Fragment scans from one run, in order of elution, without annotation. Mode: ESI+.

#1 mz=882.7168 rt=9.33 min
877.3558,0.056 866.7034,0.188 865.6978,0.479 736.8529,0.055 724.6044,0.061 721.8308,0.058 721.5979,0.088 698.1391,0.060 690.9426,0.060 669.9656,0.063 669.4769,0.074 650.5335,0.115 649.5215,0.116 577.4644,0.247 533.3382,0.057 505.4074,0.213 473.3365,0.056 434.3621,0.060 433.3540,0.134 362.2881,0.060 361.2950,0.272 290.2378,0.080 289.2346,0.647 267.1783,0.057 261.9204,0.054 218.1828,0.101 217.2630,0.097 217.1772,0.265 147.1259,0.084 146.1243,0.067 145.1697,0.057 145.1227,1.000 140.0753,0.080 127.1110,0.061 115.1126,0.057 101.0586,0.077

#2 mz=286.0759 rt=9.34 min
284.2895,0.160 267.1379,0.091 250.9827,0.104 250.1221,0.030 243.8839,0.110 241.0027,0.095 229.1274,0.288 228.1197,1.000 226.0661,0.104 80.9470,0.137

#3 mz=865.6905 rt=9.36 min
865.6978,0.027 842.5927,0.025 819.1413,0.023 795.5394,0.027 780.4755,0.028 737.5448,0.045 736.4824,0.032 721.5164,0.023 649.5140,0.023 648.4282,0.023 558.9514,0.025 505.4052,0.043 437.3672,0.026 433.3979,0.027 433.3498,0.079 425.3255,0.045 362.3004,0.023 361.3517,0.033 361.2907,0.105 310.0337,0.022 290.2305,0.074 289.2365,0.344 289.0792,0.033 284.8121,0.028 253.1175,0.039 233.1735,0.023 228.1188,0.082 222.1247,0.025 218.1865,0.026 217.1772,0.174 215.1458,0.035 175.1310,0.028 146.1228,0.118 145.1220,1.000 145.0965,0.026 117.0922,0.033

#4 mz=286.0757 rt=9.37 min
286.0746,0.170 284.2935,0.330 243.9494,0.135 230.8740,0.164 228.9052,0.031 228.1934,0.208 228.1224,1.000 189.1303,0.166 164.1042,0.217 80.9549,0.137

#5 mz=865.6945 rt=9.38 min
865.6944,0.080 761.9044,0.051 649.5332,0.070 649.5087,0.061 615.4911,0.053 577.4645,0.091 575.9125,0.046 573.4070,0.055 549.3025,0.067 511.3355,0.060 506.4056,0.062 505.4276,0.133 433.3484,0.094 413.8343,0.069 405.9023,0.117 397.2694,0.064 389.2194,0.059 385.8603,0.095 362.2998,0.045 361.2951,0.056 320.7536,0.090 291.2530,0.069 289.2423,0.349 273.1822,0.078 270.9214,0.055 233.1717,0.102 228.1136,0.115 217.1784,0.084 197.1152,0.093 175.1377,0.068 159.1338,0.098 146.1250,0.215 145.1239,1.000 144.9770,0.050 103.0795,0.090 101.0974,0.068

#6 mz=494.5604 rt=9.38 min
494.5636,1.000 492.5395,0.008 492.3769,0.014 492.1591,0.008 478.6596,0.009 476.1271,0.012 475.5632,0.015 473.7538,0.014 471.7917,0.023 469.7900,0.024 465.7744,0.010 453.7781,0.016 413.3034,0.021 412.0799,0.014 408.7749,0.018 392.9623,0.031 360.8263,0.018 329.0223,0.032 326.9623,0.023 318.7938,0.026 299.3412,0.013 298.3470,0.033 288.1050,0.028 288.0727,0.022 286.0706,0.017 274.8022,0.015 273.7893,0.020 270.3110,0.039 242.2839,0.026 229.1275,0.052 228.1183,0.027 227.0851,0.034 215.7895,0.012 206.1329,0.037 80.9689,0.014 80.9459,0.019

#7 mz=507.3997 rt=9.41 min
507.4029,1.000 505.3245,0.097 489.7848,0.084 489.2327,0.067 484.9998,0.130 413.3755,0.118 404.8047,0.047 356.9832,0.072 317.2001,0.022 314.7987,0.057 304.0810,0.136 265.1839,0.102 228.1180,0.063 203.9332,0.092 113.1354,0.066

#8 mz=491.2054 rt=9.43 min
488.3679,0.243 487.8205,0.126 452.2584,0.131 451.8032,0.169 449.0129,0.207 444.8927,0.144 355.2762,0.173 350.0297,0.203 336.0764,0.176 324.0976,0.074 288.0552,0.162 287.0908,0.149 286.0792,0.863 267.2611,0.178 263.2003,0.081 247.2395,0.164 237.1311,0.124 229.1202,0.212 228.1190,1.000 218.8696,0.137 216.8334,0.045 207.1382,0.182

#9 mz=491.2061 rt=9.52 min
488.3709,0.123 475.3979,0.190 430.0399,0.120 419.2610,0.135 402.9885,0.156 326.9570,0.085 317.1561,0.087 314.7990,0.199 298.3468,0.120 288.0732,0.184 287.8051,0.137 286.0775,0.404 270.3141,0.112 267.2730,0.150 235.1359,0.192 229.1257,0.114 228.1196,1.000 149.0641,0.047 149.0204,0.038 125.1318,0.251 98.9818,0.224

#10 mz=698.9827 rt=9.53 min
698.9877,1.000 697.4084,0.025 697.0128,0.055 696.5426,0.034 696.4967,0.076 696.0136,0.097 634.0369,0.023 546.3574,0.025 545.3727,0.033 533.4343,0.028 507.0709,0.030 497.3828,0.028 486.0186,0.025 429.2686,0.028 373.2139,0.026 369.2621,0.026 357.2309,0.023 348.2937,0.023 313.2019,0.024 291.0131,0.034 273.9910,0.031 273.1997,0.034 233.1685,0.040 232.1877,0.022 231.1998,0.027 228.1139,0.045 215.1557,0.035 214.1536,0.053 207.0326,0.033 185.1320,0.083 174.1515,0.032 173.1518,0.062 145.1140,0.042 131.0715,0.033 117.9594,0.028 117.0909,0.030

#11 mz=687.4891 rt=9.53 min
685.4876,0.193 685.4382,0.710 675.4474,0.218 660.4904,0.199 659.4612,0.237 635.4445,0.230 617.4540,0.218 562.3811,0.203 543.3848,0.399 482.3732,0.199 479.8940,0.240 464.3571,0.283 445.2750,0.206 402.7342,0.203 389.7918,0.230 372.2414,0.209 370.2806,0.305 349.2641,0.237 347.2785,0.262 330.1478,0.209 313.2052,0.262 312.2164,0.237 282.2674,0.237 272.2048,0.336 255.1534,0.380 233.1817,0.523 231.1922,0.489 228.1208,0.212 216.0038,0.296 214.1529,0.636 173.1539,1.000 155.0434,0.252 117.0936,0.520 115.1117,0.897 101.0911,0.302 98.9835,0.227

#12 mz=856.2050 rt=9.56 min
856.2085,1.000 853.5926,0.159 852.7368,0.181 821.9409,0.096 818.2195,0.110 777.5076,0.108 727.1426,0.241 662.4476,0.125 506.9765,0.187 506.3265,0.176 448.1272,0.354 447.1234,0.105 437.9201,0.170 432.0966,0.221 408.9824,0.215 375.0865,0.227 373.0883,0.142 372.0936,0.207 371.0551,0.116 358.0703,0.178 357.0619,0.459 356.0688,0.269 343.0141,0.139 341.0198,0.275 297.0876,0.235 295.1105,0.187 281.0440,0.198 275.1887,0.286 267.9974,0.119 266.9966,0.229 258.1789,0.244 225.0610,0.329 224.9836,0.147 223.0688,0.414 133.0843,0.204 117.0921,0.232

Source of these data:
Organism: Homo sapiens
Acquired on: maXis
Preparation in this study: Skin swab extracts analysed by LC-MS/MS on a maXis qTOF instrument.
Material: skin swab extract
Data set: skin swabs
MassIVE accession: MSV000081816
